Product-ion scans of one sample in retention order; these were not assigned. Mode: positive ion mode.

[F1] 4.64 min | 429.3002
69.070|22, 81.070|58, 93.070|13, 95.085|58, 105.070|49,
107.086|38, 109.101|44, 113.096|14, 119.085|15, 121.101|10,
123.117|30, 133.101|12, 145.102|14, 147.117|100, 159.117|24,
165.128|40, 197.133|10, 199.149|11, 365.284|31, 383.294|10,
393.277|11, 411.291|97

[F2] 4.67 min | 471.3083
431.277|100, 471.310|99

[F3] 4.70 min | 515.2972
132.932|6, 242.982|6, 386.366|6, 497.288|31, 515.292|100

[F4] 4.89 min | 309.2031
92.875|4, 106.984|5, 128.087|5, 161.835|5, 227.106|9,
257.117|21, 287.129|9, 309.203|100

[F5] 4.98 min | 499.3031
69.904|3, 89.035|3, 132.853|3, 149.004|3, 190.050|3,
248.154|3, 287.695|3, 310.384|3, 318.734|3, 369.336|4,
373.359|3, 424.934|4, 481.295|25, 482.297|4, 499.297|100

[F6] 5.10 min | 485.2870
157.138|8, 165.019|9, 183.030|10, 449.269|9, 467.273|100,
468.279|11

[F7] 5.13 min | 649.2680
76.992|5, 104.090|5, 116.008|5, 177.838|6, 180.102|100,
181.106|5, 315.079|9, 345.090|33, 346.094|7, 347.106|9,
357.090|24, 359.105|8, 363.097|37, 364.103|6, 365.118|47,
375.101|12, 399.100|65, 415.277|6, 433.823|6, 524.179|8,
533.836|8, 649.273|9

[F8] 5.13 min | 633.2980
65.001|5, 125.849|6, 157.932|5, 180.102|7, 224.061|22,
240.055|7, 329.120|31, 331.139|9, 336.125|6, 341.124|12,
343.143|8, 347.128|100, 348.132|7, 349.144|84, 359.125|6,
365.139|29, 367.154|8, 437.267|7, 454.202|8, 461.051|5,
508.211|7

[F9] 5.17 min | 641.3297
212.066|43, 224.066|100, 225.070|8, 315.168|18, 337.150|55,
349.150|6

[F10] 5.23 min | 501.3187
107.049|100, 151.040|6, 163.888|6, 195.029|22, 243.066|6,
259.058|7, 313.071|24, 345.250|6, 395.115|23, 407.116|12,
501.313|65

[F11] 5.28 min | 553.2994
148.073|26, 202.084|100, 203.087|3, 327.168|26

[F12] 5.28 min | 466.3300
75.027|100, 81.070|3, 92.053|23, 121.102|5, 134.064|3,
201.941|3, 228.801|3, 448.323|5, 450.357|3, 466.334|4

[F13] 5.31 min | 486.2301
72.970|4, 74.028|4, 111.994|5, 162.113|9, 246.015|5,
258.752|4, 332.799|5, 409.181|6, 409.698|5, 427.192|9,
445.204|100, 445.298|5, 446.210|18, 463.215|30

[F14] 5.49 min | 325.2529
81.070|6, 95.085|9, 105.069|10, 107.086|12, 109.101|3,
119.085|3, 121.101|3, 145.101|39, 147.117|98, 148.119|7,
159.117|11, 161.133|12, 165.126|9, 197.131|9, 199.147|11,
201.162|3, 211.147|3, 213.163|6, 215.178|7, 255.210|3,
307.242|25, 325.250|100

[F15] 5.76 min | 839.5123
409.183|14, 410.191|5, 411.198|100, 412.200|15, 427.194|10,
429.209|80, 429.255|3, 430.213|11, 447.216|5

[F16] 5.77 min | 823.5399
120.010|4, 120.088|4, 132.027|4, 159.960|4, 218.819|4,
253.252|4, 270.880|4, 302.010|4, 378.755|5, 379.115|5,
413.234|34, 431.247|71, 448.245|8, 449.256|100, 450.264|11,
467.266|8

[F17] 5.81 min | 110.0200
67.055|10, 72.937|4, 77.999|10, 81.070|3, 86.007|4,
87.004|100, 96.009|11

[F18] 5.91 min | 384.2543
88.059|5, 109.101|7, 275.837|6, 292.835|6, 320.256|40,
381.288|6, 384.256|100

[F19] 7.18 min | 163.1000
63.907|3, 72.937|21, 81.070|3, 90.948|6, 100.024|7,
105.033|16, 112.967|5, 113.964|94, 122.072|6, 123.078|3,
131.975|27, 140.973|5, 163.098|100

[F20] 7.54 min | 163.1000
53.902|2, 72.937|22, 90.948|6, 100.024|10, 105.033|5,
107.085|3, 113.964|73, 122.070|3, 123.080|3, 131.975|19,
140.972|3, 163.098|100

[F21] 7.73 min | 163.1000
72.938|30, 79.055|4, 90.948|7, 95.086|4, 100.024|4,
107.086|6, 113.964|100, 122.071|4, 123.079|3, 131.974|26,
136.087|4, 140.973|4, 141.901|3, 163.098|100

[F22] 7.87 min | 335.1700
58.925|3, 67.054|4, 72.937|4, 90.948|4, 116.006|4,
128.963|3, 134.094|3, 231.105|4, 237.057|5, 331.136|12,
333.151|43, 335.166|100

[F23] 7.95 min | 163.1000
71.930|2, 72.938|22, 90.948|4, 93.070|2, 95.086|2,
105.034|9, 107.086|5, 112.967|3, 113.964|71, 121.076|2,
123.067|2, 123.080|4, 123.092|3, 125.961|2, 131.974|29,
136.087|3, 163.098|100

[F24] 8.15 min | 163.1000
72.937|18, 90.948|4, 113.964|69, 122.072|9, 123.079|4,
125.857|2, 131.974|25, 147.092|3, 163.098|100

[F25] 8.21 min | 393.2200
307.135|15, 309.150|19, 311.166|22, 327.162|10, 329.177|100,
330.181|6, 347.188|33

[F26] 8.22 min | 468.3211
74.961|4, 111.972|4, 129.097|5, 172.049|6, 319.260|16,
452.385|5, 468.321|100

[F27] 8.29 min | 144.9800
62.929|18, 103.956|13, 121.966|100, 144.982|4

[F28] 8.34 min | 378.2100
72.937|3, 139.954|3, 235.881|3, 333.151|13, 335.166|54,
336.173|5, 337.182|100, 338.185|18, 353.174|3, 355.193|89,
356.195|11

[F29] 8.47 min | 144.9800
62.929|18, 103.956|12, 121.966|100, 144.982|5

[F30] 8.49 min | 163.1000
72.937|18, 90.948|3, 105.034|4, 107.086|2, 113.964|49,
122.071|8, 123.066|2, 123.079|4, 131.974|18, 144.017|2,
147.091|2, 163.098|100

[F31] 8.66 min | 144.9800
62.929|19, 103.956|13, 121.966|100, 144.982|5

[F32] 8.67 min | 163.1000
72.937|15, 90.948|3, 105.033|3, 112.966|3, 113.964|52,
122.071|7, 123.078|6, 131.974|18, 136.087|5, 163.098|100

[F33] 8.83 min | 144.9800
62.929|18, 103.956|11, 121.966|100, 144.982|5

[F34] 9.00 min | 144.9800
62.929|19, 103.956|13, 121.966|100, 144.982|4

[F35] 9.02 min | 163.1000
72.937|18, 90.948|5, 113.964|65, 121.076|2, 122.071|8,
123.079|2, 131.974|23, 136.087|3, 140.082|2, 163.098|100

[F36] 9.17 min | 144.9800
62.929|20, 103.956|13, 121.966|100, 144.982|5

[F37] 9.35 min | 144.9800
62.929|18, 103.956|14, 121.966|100, 144.982|5

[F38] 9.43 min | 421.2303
57.070|32, 139.009|5, 182.013|5, 199.914|5, 253.042|100,
309.104|58, 310.105|6, 365.169|20, 390.024|6

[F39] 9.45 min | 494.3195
51.994|4, 54.968|4, 57.070|30, 82.891|5, 155.076|5,
175.131|5, 253.042|68, 309.104|55, 365.167|100, 366.170|7,
421.231|18, 477.290|5

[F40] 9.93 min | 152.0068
68.050|15, 75.915|7, 80.020|7, 88.004|100, 89.002|12,
97.010|46, 100.014|11, 111.020|8, 115.964|10

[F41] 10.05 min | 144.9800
62.929|19, 103.956|11, 121.966|100, 144.982|5

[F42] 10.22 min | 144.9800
62.929|18, 103.956|11, 121.966|100

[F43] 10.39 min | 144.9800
62.930|15, 103.955|10, 121.966|100

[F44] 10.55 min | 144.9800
62.930|19, 103.956|11, 121.966|100

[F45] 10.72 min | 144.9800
62.929|17, 103.955|13, 121.966|100

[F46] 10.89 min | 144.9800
62.929|11, 103.956|17, 121.966|100, 144.982|3

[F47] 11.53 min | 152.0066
70.086|36, 88.004|100, 97.010|97, 98.007|36, 115.964|35,
119.866|41, 134.895|42

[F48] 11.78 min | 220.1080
72.937|5, 90.948|3, 113.964|13, 115.944|4, 124.087|4,
125.071|3, 125.082|4, 136.087|4, 137.107|4, 138.959|42,
150.103|4, 155.974|5, 156.970|100, 161.071|4, 161.108|10,
177.113|5, 178.097|5, 178.110|9, 178.134|18, 179.093|4,
203.118|3, 220.108|21

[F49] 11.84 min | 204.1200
72.937|8, 112.967|10, 113.964|100, 122.071|7, 130.977|3,
131.974|39, 154.990|9, 163.098|3, 187.098|3

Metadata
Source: Rattus
Acquired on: Q Exactive
Preparation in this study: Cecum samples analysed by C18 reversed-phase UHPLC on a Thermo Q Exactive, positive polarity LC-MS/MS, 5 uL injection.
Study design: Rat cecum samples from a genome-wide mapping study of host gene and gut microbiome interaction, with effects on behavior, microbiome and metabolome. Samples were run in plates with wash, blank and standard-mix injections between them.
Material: cecum
Method: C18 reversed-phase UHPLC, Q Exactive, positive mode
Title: SEED - Rat Cecum
